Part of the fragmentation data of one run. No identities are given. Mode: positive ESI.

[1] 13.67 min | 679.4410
#	Peak m/z	height
1	143.168	97
2	149.096	92
3	173.131	138
4	176.138	168
5	195.097	112
6	441.243	92
7	455.770	148
8	462.390	107
9	493.272	148
10	581.227	92
11	590.467	133
12	644.520	117
13	679.439	999

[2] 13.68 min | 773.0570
#	Peak m/z	height
1	59.049	460
2	115.076	289
3	117.100	302
4	137.102	276
5	204.150	302
6	233.166	355
7	248.161	289
8	271.189	302
9	291.224	999
10	359.332	316
11	372.690	579
12	539.378	447
13	547.626	447
14	755.654	460

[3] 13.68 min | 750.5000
#	Peak m/z	height
1	97.068	70
2	121.104	70
3	166.128	74
4	189.159	66
5	269.245	62
6	294.182	47
7	377.268	51
8	598.434	49
9	607.397	45
10	666.262	64
11	666.456	53
12	671.203	74
13	706.536	57
14	750.505	999

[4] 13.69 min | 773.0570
#	Peak m/z	height
1	59.048	591
2	101.067	366
3	108.085	478
4	117.085	324
5	117.094	296
6	137.105	760
7	158.078	281
8	159.136	366
9	166.126	999
10	175.130	507
11	233.178	563
12	355.186	380
13	408.298	281
14	527.308	633

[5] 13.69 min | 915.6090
#	Peak m/z	height
1	117.084	34
2	207.140	31
3	243.234	34
4	293.100	42
5	465.174	39
6	559.422	32
7	588.393	34
8	600.049	34
9	633.016	32
10	753.401	45
11	769.605	63
12	786.545	32
13	877.968	55
14	915.622	999

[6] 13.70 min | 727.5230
#	Peak m/z	height
1	127.091	393
2	207.038	560
3	281.058	439
4	283.046	999
5	291.220	378
6	335.212	454
7	344.009	681
8	379.361	939
9	467.214	802
10	615.414	393
11	645.985	484
12	665.589	424
13	678.448	469
14	685.472	590

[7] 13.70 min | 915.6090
#	Peak m/z	height
1	117.098	34
2	177.121	25
3	299.095	22
4	330.009	20
5	374.741	31
6	424.398	23
7	460.243	45
8	577.330	20
9	695.423	25
10	708.993	22
11	786.530	33
12	863.063	23
13	898.641	20
14	915.596	999

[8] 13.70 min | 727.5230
#	Peak m/z	height
1	147.060	512
2	201.108	633
3	355.075	585
4	370.219	536
5	482.303	609
6	485.192	512
7	519.322	609
8	527.396	585
9	534.526	536
10	556.419	512
11	565.487	999
12	585.391	487
13	630.267	804
14	700.423	609

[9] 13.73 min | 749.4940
#	Peak m/z	height
1	155.105	38
2	233.192	31
3	283.247	27
4	291.199	31
5	477.311	49
6	555.440	88
7	606.583	36
8	633.428	52
9	669.793	28
10	693.393	27
11	703.505	64
12	704.459	27
13	742.449	31
14	749.503	999

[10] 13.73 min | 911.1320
#	Peak m/z	height
1	384.321	271
2	389.184	284
3	415.305	469
4	511.402	999
5	514.353	259
6	659.312	259
7	743.762	259
8	826.729	358
9	829.001	308
10	844.496	370
11	847.754	481
12	866.583	358
13	893.056	259
14	893.828	296

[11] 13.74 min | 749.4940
#	Peak m/z	height
1	133.090	500
2	283.275	749
3	341.281	749
4	355.277	524
5	524.909	924
6	603.440	524
7	606.401	924
8	607.385	524
9	636.577	524
10	641.558	649
11	674.516	999
12	686.599	524
13	705.511	599
14	708.988	649

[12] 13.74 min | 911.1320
#	Peak m/z	height
1	173.124	56
2	402.314	73
3	504.059	27
4	657.391	31
5	673.409	40
6	712.430	27
7	804.566	27
8	894.655	30
9	911.124	999

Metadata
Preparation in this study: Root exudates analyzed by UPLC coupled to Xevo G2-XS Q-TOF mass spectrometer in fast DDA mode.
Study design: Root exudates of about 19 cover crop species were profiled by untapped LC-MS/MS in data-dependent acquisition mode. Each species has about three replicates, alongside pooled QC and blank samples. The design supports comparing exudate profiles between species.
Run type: pooled QC
Project: CoverCrop RootExudates LCMS/MS DDA
